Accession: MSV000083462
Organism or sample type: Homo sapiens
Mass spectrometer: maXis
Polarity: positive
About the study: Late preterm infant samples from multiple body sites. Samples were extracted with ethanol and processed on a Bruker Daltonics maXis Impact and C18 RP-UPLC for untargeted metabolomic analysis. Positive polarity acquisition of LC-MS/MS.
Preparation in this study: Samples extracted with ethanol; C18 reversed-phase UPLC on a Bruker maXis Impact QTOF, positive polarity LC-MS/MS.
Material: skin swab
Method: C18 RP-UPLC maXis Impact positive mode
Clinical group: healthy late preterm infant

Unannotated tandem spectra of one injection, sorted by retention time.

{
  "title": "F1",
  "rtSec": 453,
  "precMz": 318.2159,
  "peaks": {"100.9944": 39,"105.0365": 132,"106.0411": 94,"119.0066": 39,"139.0561": 40,"145.0200": 77,"149.0650": 261,"150.0695": 184,"151.0687": 36,"161.0706": 194,"163.0347": 150,"181.0446": 62,"183.0845": 187,"189.0503": 61,"205.0990": 104,"207.0608": 286,"225.0696": 58,"227.1120": 202,"233.0763": 203,"251.0883": 476,"274.1878": 49,"277.1050": 293,"296.2059": 88,"303.1213": 35,"318.2159": 999}
}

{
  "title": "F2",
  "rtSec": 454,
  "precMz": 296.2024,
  "peaks": {"119.0051": 62,"126.0485": 72,"139.0583": 89,"145.0213": 63,"161.0708": 245,"163.0342": 211,"181.0448": 140,"183.0829": 185,"189.0484": 137,"205.0964": 217,"207.0598": 419,"208.0619": 59,"215.0307": 77,"225.0742": 116,"233.0787": 331,"251.0932": 313,"257.1889": 53,"275.1916": 67,"277.1048": 381,"294.3245": 69,"296.2031": 999}
}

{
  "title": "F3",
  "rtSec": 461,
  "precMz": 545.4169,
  "peaks": {"337.1193": 20,"543.3076": 5,"543.3539": 10,"543.4039": 13,"545.4168": 999}
}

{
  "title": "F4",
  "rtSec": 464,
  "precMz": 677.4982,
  "peaks": {"337.1138": 162,"338.1155": 35,"365.1465": 360,"366.1506": 69,"675.4609": 21,"677.4977": 999}
}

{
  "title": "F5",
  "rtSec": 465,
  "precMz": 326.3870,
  "peaks": {"105.0374": 11,"184.2113": 8,"186.2268": 162,"187.2296": 33,"326.3879": 999}
}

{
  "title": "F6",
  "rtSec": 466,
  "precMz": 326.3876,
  "peaks": {"184.2097": 28,"186.2272": 206,"187.2313": 25,"207.0551": 10,"326.3876": 999}
}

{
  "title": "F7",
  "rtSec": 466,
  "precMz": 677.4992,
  "peaks": {"337.1129": 160,"338.1187": 29,"365.1462": 400,"366.1511": 71,"675.4325": 18,"675.4781": 19,"677.4982": 999}
}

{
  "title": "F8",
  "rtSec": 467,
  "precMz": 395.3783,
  "peaks": {"89.0637": 187,"93.0754": 135,"95.0914": 146,"97.1033": 130,"105.0736": 149,"107.0904": 162,"109.1062": 121,"123.1205": 183,"129.0742": 134,"131.0891": 255,"133.1061": 330,"135.1192": 229,"137.1379": 128,"145.1059": 999,"147.1200": 323,"148.1239": 128,"149.1418": 133,"157.1077": 350,"159.1207": 567,"161.1372": 189,"173.1337": 163,"185.1363": 117,"195.1249": 140,"199.1519": 153,"201.1707": 149,"213.1692": 162,"275.2841": 144,"395.3748": 671}
}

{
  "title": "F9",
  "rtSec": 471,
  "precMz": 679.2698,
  "peaks": {"337.1148": 441,"338.1177": 96,"365.1454": 810,"366.1485": 169,"677.4969": 999}
}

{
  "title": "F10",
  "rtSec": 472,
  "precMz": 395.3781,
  "peaks": {"81.0736": 238,"95.0891": 241,"105.0735": 293,"107.0893": 194,"109.1053": 187,"117.0733": 158,"119.0900": 213,"121.1053": 124,"131.0911": 229,"133.1060": 500,"135.1197": 189,"145.1055": 999,"146.1086": 131,"147.1216": 613,"149.1378": 137,"157.1062": 247,"159.1223": 852,"161.1374": 193,"163.1510": 114,"171.1198": 113,"173.1388": 231,"175.1522": 119,"185.1387": 197,"199.1540": 205,"213.1706": 165,"227.1846": 133,"255.2159": 142,"395.3766": 864}
}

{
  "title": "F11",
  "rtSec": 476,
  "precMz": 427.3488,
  "peaks": {"105.0384": 37,"135.1226": 39,"179.0769": 55,"215.0300": 55,"225.0835": 65,"381.3274": 106,"425.3660": 40,"427.3510": 999}
}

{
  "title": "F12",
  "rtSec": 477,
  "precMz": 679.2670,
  "peaks": {"337.1134": 459,"338.1191": 101,"365.1461": 999,"366.1494": 200,"677.4951": 403}
}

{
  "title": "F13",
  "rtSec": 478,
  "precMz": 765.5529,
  "peaks": {"307.2692": 18,"337.1149": 34,"449.3170": 297,"450.3181": 111,"451.2786": 57,"451.3319": 14,"452.2827": 14,"762.4614": 17,"763.4943": 24,"765.5516": 999}
}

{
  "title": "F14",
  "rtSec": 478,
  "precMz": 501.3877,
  "peaks": {"191.1123": 7,"499.3864": 18,"501.3882": 999}
}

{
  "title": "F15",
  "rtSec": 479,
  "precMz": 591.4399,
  "peaks": {"411.3727": 999,"412.3764": 392,"413.3743": 44,"429.3849": 56,"589.4398": 765,"591.4486": 59}
}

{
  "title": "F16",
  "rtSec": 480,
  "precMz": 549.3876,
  "peaks": {"233.0825": 21,"337.1121": 124,"338.1156": 33,"546.4187": 187,"547.3759": 181,"549.3895": 999}
}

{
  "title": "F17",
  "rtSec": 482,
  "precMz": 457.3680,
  "peaks": {"107.0889": 63,"109.1048": 43,"121.1054": 41,"133.1041": 73,"135.1215": 44,"149.0650": 58,"149.1337": 55,"175.1512": 71,"187.1550": 49,"189.1678": 51,"191.1830": 48,"203.1461": 56,"215.1476": 48,"233.1960": 46,"403.3423": 73,"421.3575": 635,"422.3626": 184,"423.3622": 42,"437.3551": 212,"439.3678": 256,"440.3755": 73,"455.3613": 999}
}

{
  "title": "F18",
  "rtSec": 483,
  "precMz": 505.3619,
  "peaks": {"112.0506": 20,"502.3928": 370,"503.3519": 92,"503.3916": 107,"505.3620": 999}
}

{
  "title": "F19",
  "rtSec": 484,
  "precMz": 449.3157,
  "peaks": {"447.3180": 87,"449.3136": 999}
}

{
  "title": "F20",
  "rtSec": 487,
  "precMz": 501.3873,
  "peaks": {"499.3513": 20,"499.3852": 26,"501.3888": 999}
}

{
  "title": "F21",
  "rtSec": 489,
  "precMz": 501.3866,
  "peaks": {"442.2204": 19,"498.2834": 24,"499.3817": 54,"501.3872": 999}
}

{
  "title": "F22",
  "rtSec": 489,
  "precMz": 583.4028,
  "peaks": {"133.0916": 45,"177.1232": 27,"227.1301": 31,"267.1654": 47,"337.1142": 43,"483.3772": 46,"558.0336": 34,"580.3976": 26,"581.3874": 48,"583.4055": 999}
}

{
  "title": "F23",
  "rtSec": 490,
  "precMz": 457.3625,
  "peaks": {"149.0648": 29,"187.1527": 28,"193.1604": 17,"203.1494": 18,"239.1905": 17,"403.3455": 28,"421.3575": 78,"422.3613": 28,"437.3579": 61,"439.3300": 20,"439.3700": 18,"455.3657": 153,"457.3610": 999}
}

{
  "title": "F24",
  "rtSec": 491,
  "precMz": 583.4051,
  "peaks": {"152.9977": 35,"153.0970": 50,"180.9948": 104,"219.0106": 33,"235.0079": 40,"244.9910": 40,"263.0035": 122,"264.0050": 55,"265.0031": 34,"267.1592": 88,"483.3850": 72,"580.3601": 36,"581.3900": 53,"583.4069": 999}
}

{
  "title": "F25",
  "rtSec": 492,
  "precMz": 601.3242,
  "peaks": {"177.0343": 25,"179.0732": 99,"213.0364": 19,"259.0409": 142,"315.1045": 373,"316.1084": 47,"365.1461": 15,"443.1936": 44,"445.2033": 15,"471.1854": 91,"472.1889": 22,"499.2556": 94,"500.2610": 21,"501.2704": 42,"527.2505": 150,"528.2499": 33,"545.2617": 170,"546.2637": 38,"601.3243": 999}
}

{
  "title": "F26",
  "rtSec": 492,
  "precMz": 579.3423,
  "peaks": {"152.9986": 72,"162.9844": 68,"180.9946": 404,"199.0056": 86,"216.9960": 66,"219.0102": 62,"235.0059": 365,"236.0099": 49,"237.0589": 70,"244.9915": 223,"263.0020": 999,"264.0053": 105,"293.1235": 43,"319.0652": 158,"337.0769": 44,"375.1318": 82,"393.1355": 44,"449.2012": 73}
}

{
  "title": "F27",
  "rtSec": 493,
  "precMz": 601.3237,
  "peaks": {"177.0344": 20,"179.0736": 122,"259.0406": 137,"315.1048": 403,"316.1093": 56,"397.1111": 16,"427.1931": 17,"443.1897": 34,"445.2056": 18,"471.1857": 107,"472.1878": 19,"499.2553": 113,"500.2580": 30,"501.2698": 45,"527.2516": 147,"528.2526": 41,"545.2607": 171,"546.2645": 57,"601.3241": 999}
}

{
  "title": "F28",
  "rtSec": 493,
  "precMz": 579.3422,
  "peaks": {"152.9990": 71,"162.9839": 84,"180.9943": 453,"199.0054": 100,"216.9947": 72,"219.0109": 83,"235.0063": 327,"237.0590": 95,"244.9908": 208,"263.0019": 999,"264.0052": 92,"275.0752": 41,"291.0700": 54,"319.0649": 134,"375.1286": 65,"393.1379": 47,"449.2044": 90}
}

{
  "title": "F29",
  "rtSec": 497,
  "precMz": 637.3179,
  "peaks": {"147.1192": 83,"239.0546": 46,"325.2051": 101,"337.0282": 217,"337.1107": 118,"393.0958": 373,"469.1189": 45,"525.1892": 285,"526.1976": 78,"581.2555": 999,"582.2560": 312,"583.2601": 86,"634.4417": 42,"635.3900": 51,"635.4379": 72,"637.3201": 371}
}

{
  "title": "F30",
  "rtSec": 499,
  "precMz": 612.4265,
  "peaks": {"125.0983": 30,"175.1367": 31,"179.0738": 29,"269.1450": 36,"337.1147": 40,"411.3696": 35,"609.4493": 44,"609.9363": 31,"612.4258": 999}
}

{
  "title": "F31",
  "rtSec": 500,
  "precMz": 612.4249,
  "peaks": {"179.0735": 18,"267.1630": 26,"269.1439": 27,"275.0428": 16,"283.2739": 26,"315.1035": 27,"317.1822": 37,"389.1779": 16,"389.2699": 21,"609.3566": 29,"609.4208": 41,"610.3387": 17,"610.4070": 23,"612.4241": 999}
}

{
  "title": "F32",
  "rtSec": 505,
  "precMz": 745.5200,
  "peaks": {"309.2910": 19,"310.2825": 12,"337.0992": 12,"365.1409": 16,"743.4843": 22,"743.5352": 21,"745.5197": 999}
}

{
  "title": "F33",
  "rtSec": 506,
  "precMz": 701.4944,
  "peaks": {"337.1062": 13,"365.1457": 20,"699.4689": 18,"701.4930": 999}
}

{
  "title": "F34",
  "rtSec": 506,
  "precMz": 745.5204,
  "peaks": {"365.1439": 31,"742.4913": 40,"743.4091": 22,"743.5324": 29,"745.5221": 999}
}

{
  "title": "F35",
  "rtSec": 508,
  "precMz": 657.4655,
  "peaks": {"309.2834": 12,"337.1100": 12,"655.4676": 19,"657.4669": 999}
}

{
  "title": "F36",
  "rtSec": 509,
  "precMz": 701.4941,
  "peaks": {"337.1092": 37,"365.1418": 62,"699.4803": 52,"701.4930": 999}
}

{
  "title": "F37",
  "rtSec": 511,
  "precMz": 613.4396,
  "peaks": {"133.0990": 30,"317.1790": 98,"611.4156": 359,"611.9175": 277,"613.4395": 999}
}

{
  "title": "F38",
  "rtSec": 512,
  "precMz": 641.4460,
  "peaks": {"325.2057": 112,"326.2130": 32,"337.1114": 102,"638.4324": 26,"639.4130": 31,"641.4466": 999}
}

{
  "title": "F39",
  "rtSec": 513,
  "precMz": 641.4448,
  "peaks": {"117.0950": 20,"305.1660": 27,"325.2094": 110,"326.2092": 16,"337.1090": 85,"638.4582": 17,"638.9155": 16,"639.3683": 17,"639.4514": 18,"641.4445": 999}
}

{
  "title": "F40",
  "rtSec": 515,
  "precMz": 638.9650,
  "peaks": {"186.1309": 182,"309.2838": 167,"325.2053": 999,"337.1134": 729,"365.1433": 174,"635.5021": 197,"636.4651": 178,"637.3636": 232,"637.4242": 272}
}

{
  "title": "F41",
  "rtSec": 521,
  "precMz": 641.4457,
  "peaks": {"305.1621": 74,"325.2050": 288,"326.2122": 82,"337.1123": 269,"639.4059": 72,"639.4615": 104,"641.4459": 999}
}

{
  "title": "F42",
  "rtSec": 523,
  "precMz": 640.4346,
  "peaks": {"305.1675": 58,"325.2084": 220,"337.1093": 161,"637.4004": 54,"637.4339": 87,"638.4202": 76,"640.4363": 999}
}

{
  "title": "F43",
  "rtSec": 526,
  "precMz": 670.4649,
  "peaks": {"157.1062": 11,"325.2061": 13,"337.1111": 14,"365.1448": 29,"389.2619": 13,"505.3543": 11,"667.4034": 27,"667.4658": 19,"668.4194": 19,"670.4645": 999}
}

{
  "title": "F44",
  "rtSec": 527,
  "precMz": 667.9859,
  "peaks": {"157.1295": 450,"175.1371": 549,"325.2024": 376,"365.1446": 875,"389.2573": 648,"447.2967": 445,"564.3889": 425,"664.4847": 667,"665.4338": 999}
}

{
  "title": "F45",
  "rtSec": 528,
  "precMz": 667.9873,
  "peaks": {"175.1327": 668,"273.1721": 556,"325.1953": 516,"365.1480": 999,"447.3098": 628,"665.4406": 596,"665.5078": 854}
}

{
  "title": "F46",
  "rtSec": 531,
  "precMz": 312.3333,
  "peaks": {"105.0356": 219,"149.0631": 576,"150.0695": 34,"312.3322": 999}
}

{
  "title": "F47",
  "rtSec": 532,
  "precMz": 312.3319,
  "peaks": {"88.0773": 128,"105.0371": 270,"149.0627": 958,"150.0650": 140,"312.3324": 999}
}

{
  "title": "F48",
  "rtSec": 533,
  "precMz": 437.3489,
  "peaks": {"95.0892": 23,"121.1044": 26,"133.1049": 25,"135.1204": 33,"137.1332": 49,"173.1358": 39,"175.1526": 32,"189.1599": 32,"233.1970": 23,"235.1695": 26,"247.2114": 28,"287.2433": 73,"435.2816": 27,"437.3502": 999}
}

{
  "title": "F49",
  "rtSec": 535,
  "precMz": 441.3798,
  "peaks": {"95.0897": 40,"107.0900": 25,"109.1041": 33,"121.1035": 22,"123.1192": 41,"133.1024": 35,"135.1192": 41,"137.1349": 28,"147.1163": 27,"149.0985": 53,"149.1362": 28,"177.1642": 26,"189.1667": 22,"235.1722": 40,"287.2416": 104,"288.2470": 35,"423.3710": 23,"438.3524": 85,"438.5112": 528,"439.3600": 30,"439.5162": 256,"441.3800": 999}
}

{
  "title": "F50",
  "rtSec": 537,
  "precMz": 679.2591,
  "peaks": {"337.1115": 493,"338.1145": 107,"365.1424": 999,"366.1448": 256}
}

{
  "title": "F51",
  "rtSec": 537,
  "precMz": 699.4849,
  "peaks": {"117.0921": 23,"157.1042": 16,"337.1117": 18,"349.1887": 12,"389.2563": 27,"447.3009": 16,"696.9739": 13,"697.9565": 12,"699.4844": 999}
}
